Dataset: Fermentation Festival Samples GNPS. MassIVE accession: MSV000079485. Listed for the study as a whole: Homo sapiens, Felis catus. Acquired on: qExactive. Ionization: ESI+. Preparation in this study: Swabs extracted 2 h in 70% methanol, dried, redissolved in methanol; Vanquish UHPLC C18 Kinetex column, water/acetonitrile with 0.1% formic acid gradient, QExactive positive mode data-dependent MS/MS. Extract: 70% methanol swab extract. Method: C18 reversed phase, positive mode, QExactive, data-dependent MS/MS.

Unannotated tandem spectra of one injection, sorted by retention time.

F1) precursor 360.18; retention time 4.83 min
105.0337=100  106.0370=45  107.0860=5  109.1014=58  111.0443=5  121.0284=89  121.1015=4  122.0319=43  125.0959=17  137.0959=17  141.0905=5  149.0596=91  150.0627=41  155.1064=27  163.0750=67  164.0785=75  171.1011=17  179.0700=69  180.0735=77  189.1116=51  279.2332=5  295.9014=5

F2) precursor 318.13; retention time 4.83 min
105.0337=25  106.0371=24  107.0393=7  108.0412=3  149.0596=70  150.0629=100  151.0650=75  152.0674=46

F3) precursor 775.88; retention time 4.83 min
107.0857=4  123.0814=3  125.0956=6  127.1111=3  155.1055=3  177.0545=3  189.1125=3  227.1272=15  349.2093=15  462.2943=100  467.8748=3  527.9318=3

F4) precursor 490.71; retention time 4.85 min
105.0337=81  106.0371=2  149.0595=100  150.0628=3  179.0014=3  197.0118=11  215.0224=3  249.0429=1  267.0535=12  273.0772=5  281.0762=1  285.0638=3  327.0536=4  334.0955=60  345.0637=6  353.0688=3  371.0794=30  372.0822=2  389.0899=4  397.0948=2  475.1055=83  476.1086=6

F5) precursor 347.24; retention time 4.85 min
105.0338=100  106.0371=17  116.9662=1  121.1013=1  149.0596=52  150.0629=13  151.0649=2  220.9920=6  221.9937=4  222.9895=3  223.9888=2  247.0077=12  248.0101=8  249.0055=9  250.0033=2  273.0242=6  274.0255=5  275.0212=6  276.0190=4  291.0339=7  292.0356=6  293.0322=6

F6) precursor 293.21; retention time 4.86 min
105.0702=15  107.0856=18  109.0650=16  109.1013=22  119.0855=15  121.1013=17  123.0804=20  131.0855=15  133.1011=19  137.0959=27  145.1010=16  147.1168=12  149.0959=24  151.1115=100  155.1063=21  159.1164=15  163.1116=30  177.1271=19  223.1324=15  247.2054=12  275.1999=32  293.2104=72

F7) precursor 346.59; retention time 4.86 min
105.0337=100  106.0370=9  116.9663=2  149.0595=58  150.0629=7  163.0748=2  202.9811=1  220.9920=12  221.9935=2  247.0077=28  248.0097=6  261.0232=2  273.0234=17  274.0253=5  291.0338=17  292.0355=4  317.0499=1

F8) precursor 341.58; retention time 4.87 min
105.0338=100  106.0371=1  149.0596=82  150.0631=1  150.9839=8  176.9994=1  182.9739=3  194.9732=2  200.9843=1  210.9892=1  212.9842=7  218.9944=1  220.9892=6  237.0044=2  238.9996=16  263.0208=1  264.0193=1  265.0152=14  281.0306=3  282.0302=1  283.0258=26  317.0107=1

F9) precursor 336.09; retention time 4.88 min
105.0338=100  106.0370=13  107.0392=2  149.0596=80  150.0629=17  151.0652=8  152.0672=4  182.9942=4  197.0118=6  198.0159=4  201.0047=18  215.0225=2  216.0261=1  219.0151=6  227.0493=1  227.1274=2  267.0528=2  268.0565=1  271.0466=11  289.0575=3  305.0283=1  331.0480=2

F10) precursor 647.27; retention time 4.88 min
105.0337=12  105.0701=1  106.0372=1  107.0859=2  109.1010=1  125.0961=6  133.0856=2  149.0596=100  150.0630=35  151.1117=2  161.0961=1  173.1166=2  181.1221=1  189.1121=5  227.1271=5  273.0229=2  291.0324=1  333.1650=2  333.2026=27  337.1046=9  481.1743=4  542.2888=1

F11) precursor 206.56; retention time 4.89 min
105.0337=100  106.0371=3  160.9906=2  179.0012=14  197.0118=56  198.0158=1

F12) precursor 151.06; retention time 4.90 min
105.0338=73  106.0371=57  107.0397=100

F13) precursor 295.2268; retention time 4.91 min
105.0703=14  107.0857=24  109.1012=25  119.0856=50  121.1013=24  123.1170=21  125.0960=22  133.1011=35  135.1167=24  137.0958=21  141.1272=90  147.1166=17  149.1322=15  161.1322=32  179.1427=33  193.1221=26  193.1581=13  231.2103=48  249.2208=100  259.2059=13  277.2155=73  295.2263=21

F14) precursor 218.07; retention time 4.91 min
105.0337=100  106.0370=2  160.9899=2  179.0011=10  197.0118=50  198.0153=1  215.0223=16

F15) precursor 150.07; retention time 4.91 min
105.0337=27  106.0371=100

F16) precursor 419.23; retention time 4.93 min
113.0236=1  123.0077=15  141.0180=60  143.0337=1  159.0286=58  169.0129=65  187.0235=100  197.0806=3  215.0182=17  215.0906=1  225.0752=4  243.0857=3  271.0800=1

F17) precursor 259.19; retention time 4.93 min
107.0857=20  109.1015=2  111.0806=2  117.0702=1  117.0911=4  121.1012=2  125.0961=100  135.0803=11  139.1116=2  143.1065=15  153.0908=11  171.1013=19  189.1118=58  203.1275=1

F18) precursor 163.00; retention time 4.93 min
105.0338=92  105.0700=1  107.0858=2  116.9663=28  117.0700=2  121.1016=2  135.0805=1  135.1165=1  139.9820=100  145.0645=3  145.1014=1

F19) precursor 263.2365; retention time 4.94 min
105.0701=15  107.0857=20  109.1014=57  119.0856=22  121.1012=32  123.1169=30  133.1011=35  135.1167=26  137.1324=13  147.1166=31  149.1323=25  151.1480=11  161.1322=32  163.1478=22  165.1634=15  175.1479=25  179.1794=10  189.1634=15  203.1790=7  219.2107=8  245.2259=100  263.2364=91

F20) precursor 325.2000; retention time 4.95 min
105.0338=16  105.0700=14  107.0857=42  109.0652=9  109.1014=99  119.0857=13  121.1012=18  123.0805=13  123.1168=21  125.0961=88  127.0754=7  133.1011=100  135.1168=13  137.0959=8  147.1160=9  149.0594=8  149.0962=9  149.1322=10  151.1115=67  155.1063=9  169.1220=11  289.2153=9

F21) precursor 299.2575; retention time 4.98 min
105.0702=21  107.0859=41  109.1014=100  111.1170=53  119.0855=37  121.1013=44  123.1169=70  133.1010=58  135.1168=33  137.1325=36  141.1272=61  147.1165=46  149.1327=27  151.1119=21  155.1430=62  161.1325=49  163.1480=25  165.1271=19  175.1477=31  245.2259=61  253.2517=25  263.2365=27

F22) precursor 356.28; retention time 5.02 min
109.1014=35  121.1013=15  123.1168=18  127.1116=23  128.1434=37  135.1168=21  137.0961=18  140.1068=19  153.1276=19  154.1225=85  169.1221=62  172.1329=85  183.1380=22  196.1333=37  251.2366=17  261.2210=27  278.2472=25  279.2314=48  292.2350=37  296.2580=100  338.2708=23  356.2796=65

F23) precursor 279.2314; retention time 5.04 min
107.0858=44  109.1014=100  119.0856=20  121.1013=53  123.1169=41  127.1117=69  131.0858=14  133.1010=19  135.1168=66  137.1324=26  141.1272=17  147.1164=14  149.0233=57  149.0964=14  149.1325=25  153.1270=26  159.1164=14  161.1325=14  173.1323=16  243.2104=22  261.2210=35  279.2314=89

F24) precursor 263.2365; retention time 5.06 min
105.0701=17  107.0858=21  109.1014=47  119.0856=29  121.1012=30  123.1169=29  133.1011=36  135.1167=30  137.0962=9  137.1324=15  147.1167=34  149.1323=23  151.1479=11  161.1323=31  163.1478=22  165.1637=11  175.1479=21  179.1790=7  189.1635=14  219.2103=9  245.2259=99  263.2365=100

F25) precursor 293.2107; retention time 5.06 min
105.0701=9  107.0857=12  109.0650=11  109.1014=12  119.0856=11  121.1013=13  123.0805=8  127.1117=14  131.0854=12  133.1010=10  135.1167=9  145.1009=12  149.0594=14  149.0959=41  151.1116=20  163.1115=31  177.1269=11  179.1428=45  223.1325=25  247.2051=44  275.2000=33  293.2106=100

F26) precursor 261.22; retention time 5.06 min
105.0702=15  107.0857=43  109.1014=12  119.0856=14  121.1012=44  131.0855=23  133.1011=14  135.1167=39  145.1010=22  147.1166=15  149.0232=9  149.1323=32  159.1167=17  161.1324=16  163.1479=26  173.1323=19  175.1482=7  177.1633=10  187.1477=11  201.1631=7  243.2103=56  261.2209=100

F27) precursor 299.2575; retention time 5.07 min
105.0702=19  107.0858=39  109.1014=97  111.1170=50  119.0855=34  121.1013=34  123.1168=88  133.1010=49  135.1168=26  137.1323=44  141.1272=100  147.1168=44  149.1323=20  151.1117=21  155.1428=84  161.1323=33  163.1479=23  165.1272=18  175.1478=29  245.2259=56  253.2525=24  263.2365=30

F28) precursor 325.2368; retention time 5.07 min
105.0702=28  107.0858=66  109.1014=100  119.0857=32  121.1012=96  123.0803=30  123.1172=47  125.0962=59  131.0853=27  133.1009=40  135.1167=84  137.0959=34  137.1324=27  139.1119=26  149.0961=28  149.1321=33  151.1118=29  153.1272=86  209.1545=32  279.2308=58  307.2265=58  325.2368=56

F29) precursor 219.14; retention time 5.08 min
115.0410=6  121.0649=5  121.1016=4  122.0489=5  124.0463=10  131.0540=7  133.0695=6  135.0802=4  142.0749=4  159.1033=7  160.1002=9  169.1058=34  173.1190=8  178.1112=90  182.1240=6  187.1165=100  196.1217=56  199.0642=7  203.1423=4  205.1269=8  213.0793=9  217.0741=6

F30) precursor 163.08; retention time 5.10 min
105.0337=87  107.0857=2  109.0650=3  116.9663=17  119.0492=100  121.1014=2  135.1164=2  139.9819=91

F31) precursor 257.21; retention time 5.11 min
107.0858=56  109.1014=98  111.1170=37  113.0963=62  119.0856=40  121.1012=35  123.1169=74  125.0963=18  131.0857=27  133.1013=55  135.1172=23  137.0961=21  137.1323=37  139.1117=25  147.1167=46  151.1117=24  161.1324=23  193.1949=31  203.1793=100  211.2054=40  221.1899=27  257.2097=25

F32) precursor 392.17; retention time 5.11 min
105.0337=98  149.0232=71  150.0265=36  163.0751=100  167.0338=4  168.0373=2  177.0546=2  195.0650=25  351.1198=4  351.1844=1  369.1959=3

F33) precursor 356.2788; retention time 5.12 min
107.0857=5  109.1014=6  121.1011=10  123.1167=3  128.1433=6  135.1167=8  142.1589=100  149.1320=5  154.1221=4  167.1429=7  172.1329=4  184.1693=24  233.2261=8  243.2104=3  261.2208=20  278.2473=15  279.2316=8  296.2578=70  314.2686=4  320.2576=6  338.2683=16  356.2790=29

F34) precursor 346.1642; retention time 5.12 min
105.0337=8  119.0492=21  149.0596=74  163.0751=100

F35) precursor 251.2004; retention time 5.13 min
107.0858=24  109.1014=63  111.0806=12  119.0856=15  121.1012=35  123.1169=21  127.1118=15  131.0854=11  133.1012=17  135.1167=36  137.0959=39  141.0908=100  149.0956=10  149.1322=14  151.1116=35  153.1273=10  159.1165=13  191.1792=12  195.1147=25  215.1786=12  233.1891=15  251.1996=42

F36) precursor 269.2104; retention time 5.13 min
107.0857=21  109.1014=32  111.0806=9  117.0699=6  119.0857=11  121.1012=20  123.1168=12  127.1117=16  131.0853=7  133.1010=14  135.1166=22  137.0959=10  141.0908=100  149.1323=22  151.1116=12  153.1271=10  159.1166=16  177.1269=7  195.1378=5  205.1946=5  233.1895=7  251.2003=20

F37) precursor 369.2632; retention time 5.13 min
105.0701=10  107.0858=23  109.1013=10  119.0856=11  121.1013=26  133.1011=13  135.1168=36  137.0960=5  145.1011=6  147.1167=8  149.1323=14  151.1116=16  159.1165=6  161.1322=18  163.1114=6  175.1478=5  179.1428=100  221.1537=5  235.1687=5  259.2053=5  277.2157=28  351.2533=6

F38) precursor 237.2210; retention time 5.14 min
107.0858=30  109.0649=23  109.1013=40  111.0806=13  111.1171=16  113.0962=5  121.1013=59  123.1168=34  125.0962=10  135.1167=73  137.1324=22  139.1118=8  149.1323=52  151.1484=7  153.0539=4  153.1272=7  163.1478=32  167.1427=4  177.1636=11  191.1793=4  219.2105=100  237.2210=85

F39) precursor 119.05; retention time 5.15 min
106.0414=3  107.0495=5  109.0650=40  117.0699=2  119.0493=100

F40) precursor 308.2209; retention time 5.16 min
107.0857=7  109.1014=3  125.0961=10  135.0804=5  138.1275=5  153.0908=4  164.1067=31  171.1006=2  176.1434=2  189.1118=4  192.1380=100  197.0123=3  210.1483=3  244.2049=2  262.2154=7  272.2010=2  290.2109=53  308.2225=4

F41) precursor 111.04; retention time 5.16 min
111.0441=36  111.0807=100  111.0920=13

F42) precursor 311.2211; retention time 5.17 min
101.0235=3  107.0856=5  109.1013=4  111.0443=12  119.0858=3  121.1012=4  125.0961=7  131.0855=4  133.1010=5  135.0803=4  149.0961=3  149.1320=4  151.1115=3  153.1272=7  159.1164=3  167.1064=3  181.1582=3  209.1533=4  229.1949=9  247.2053=14  275.2000=13  293.2105=100

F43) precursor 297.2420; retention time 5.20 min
107.0858=66  109.1014=100  111.0806=30  121.1013=100  123.1168=56  125.0961=31  131.0855=26  133.1012=32  135.1167=90  137.1324=50  141.1273=38  147.1166=28  149.1323=68  151.1479=25  155.1429=29  159.1166=28  163.1118=24  173.1321=30  233.2262=30  243.2103=43  261.2209=77  279.2314=68

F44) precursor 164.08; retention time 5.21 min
105.0337=44  106.0371=100  139.9819=1  140.9818=5  164.0785=58

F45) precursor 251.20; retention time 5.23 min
105.0701=15  107.0858=69  109.1015=57  119.0855=17  121.1013=100  123.1171=38  125.0962=34  127.1116=17  131.0855=14  133.1009=25  135.0807=25  135.1167=66  137.0958=14  139.1116=16  145.1012=15  149.0960=20  149.1324=33  159.1165=17  205.1948=34  215.1794=29  233.1902=32  251.2020=38

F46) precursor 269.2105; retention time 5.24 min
107.0858=54  109.1013=51  121.1012=100  123.1168=38  125.0959=18  127.1117=27  133.1013=12  135.0805=20  135.1167=67  137.1324=12  139.1115=54  141.1272=34  149.0959=16  149.1324=30  155.1068=11  155.1427=35  159.1167=13  205.1947=71  215.1790=28  223.2052=60  233.1895=32  251.2003=26

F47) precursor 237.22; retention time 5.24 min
107.0858=37  109.1013=48  111.0806=13  111.1171=17  113.0599=14  121.1012=66  123.1167=36  125.0597=16  125.0960=9  125.1325=6  135.1167=77  137.1324=26  139.1114=8  149.1323=56  151.1480=6  153.1273=6  163.1477=29  177.1635=15  191.1793=11  209.1901=5  219.2104=100  237.2209=97

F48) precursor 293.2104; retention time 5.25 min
105.0701=18  107.0858=28  109.0652=18  109.1014=24  119.0857=20  121.1012=24  125.0961=62  131.0854=22  133.1012=21  135.0805=18  145.1009=19  149.0959=69  151.1113=41  163.1114=51  165.1272=24  177.1272=25  179.1428=94  223.1331=19  229.1949=16  247.2054=45  275.2000=66  293.2104=100

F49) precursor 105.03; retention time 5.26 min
103.0547=1  105.0337=100

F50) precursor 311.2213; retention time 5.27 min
107.0858=42  109.1014=36  119.0855=25  121.1013=60  125.0961=65  127.1117=21  131.0855=29  133.1010=19  135.0805=20  135.1168=25  139.1116=38  147.1166=19  149.0959=70  151.1112=20  163.1116=41  167.1067=90  177.1273=20  209.1171=22  229.1953=25  247.2054=100  275.2001=64  293.2108=95

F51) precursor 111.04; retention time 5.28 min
111.0444=36  111.0806=100  111.0920=19

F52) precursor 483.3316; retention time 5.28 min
107.0857=3  109.0650=53  109.1014=4  125.0961=9  139.1117=3  153.0907=3  189.1120=8  259.2054=3  277.2158=5  321.2416=9  331.2269=3  333.2423=4  373.3100=3  383.2940=14  393.2784=5  401.3044=61  411.2887=22  419.3147=44  429.2990=100  447.3090=50  465.3209=9  483.3277=3

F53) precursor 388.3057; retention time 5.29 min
102.0552=44  109.1014=7  114.0551=27  116.0707=4  118.0500=26  132.0656=11  132.1018=9  235.0338=4  283.2614=8  291.0964=10  292.2633=6  294.2779=6  310.2737=4  312.2892=4  322.2740=7  323.2809=10  340.2842=40  347.1586=8  353.2920=32  358.2939=13  370.2945=19  388.3049=100

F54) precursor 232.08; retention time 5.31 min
105.0337=100  106.0371=2  160.9903=2  179.0012=14  197.0118=64  198.0152=1  215.0223=22

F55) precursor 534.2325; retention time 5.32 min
105.0337=100  106.0370=16  149.0595=15  163.0751=52  164.0785=12  179.0015=2  197.0119=9  215.0222=3  227.1271=3  311.2200=2  341.0693=4  342.0714=2  359.0799=2  362.1272=2  363.1292=3  381.1004=3  382.1039=2  399.1108=4  400.1139=2  503.1368=51  504.1400=52  505.1416=13

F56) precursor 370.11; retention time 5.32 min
105.0337=100  106.0370=3  130.9790=4  150.9837=2  163.0751=53  164.0785=3  182.9738=2  212.9837=1  235.0046=9  253.0154=14  278.2193=1  311.0571=1  317.0101=2  339.0316=1  357.0414=7

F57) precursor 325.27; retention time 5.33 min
107.0856=2  109.1014=4  110.9842=3  121.1013=3  123.1169=2  133.1011=2  135.1169=3  138.9789=31  145.1010=1  147.1166=1  149.1322=2  156.9895=100  173.1325=1  175.1478=1  213.0520=19  223.0754=1  271.2412=1  289.2519=3  307.2627=4

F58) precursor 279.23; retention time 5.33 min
107.0858=24  109.1014=100  119.0856=11  121.1012=27  123.1168=57  131.0854=18  133.1012=10  135.1167=25  137.1323=41  145.1010=13  147.1167=11  149.0959=9  149.1323=19  151.1479=12  159.1166=17  163.1480=9  173.1323=33  177.1271=12  187.1480=14  191.1428=10  209.1534=10  279.2313=26

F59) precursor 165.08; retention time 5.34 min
105.0338=82  106.0371=79  107.0394=92  107.0857=1  109.1014=2  118.9632=1  119.0854=2  121.0408=1  137.0963=1  141.9783=8  142.0647=1  147.1164=1  151.0695=1  165.0808=100

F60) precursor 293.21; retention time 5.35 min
105.0703=7  107.0856=10  109.1011=11  111.0442=10  119.0855=9  121.1014=10  123.0806=7  125.0597=44  131.0852=7  133.1011=10  135.0802=10  149.0958=13  151.1115=24  153.0545=14  163.1115=13  177.1270=8  179.1427=9  193.1588=11  247.2051=35  253.0149=7  275.1996=28  293.2090=100

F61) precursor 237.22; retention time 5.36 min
107.0858=36  109.1014=54  111.0806=14  111.1171=16  121.1012=68  123.1169=32  125.0960=11  127.1116=6  135.1167=80  137.1324=22  139.1117=9  149.1323=53  163.1480=32  173.1013=8  175.0643=6  177.1635=14  182.1056=9  209.0933=7  219.0902=26  219.1378=14  219.2104=100  237.2208=93

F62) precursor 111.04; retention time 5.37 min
103.4982=100  104.5770=98

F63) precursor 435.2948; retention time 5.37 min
101.0964=8  107.0705=19  111.0443=17  113.0600=2  127.0755=2  129.0547=2  139.0753=1  145.1222=27  155.0701=100  157.0858=16  163.1326=41  173.0806=18  199.0965=2  217.1067=14  255.1586=3  261.1328=7  317.1955=4
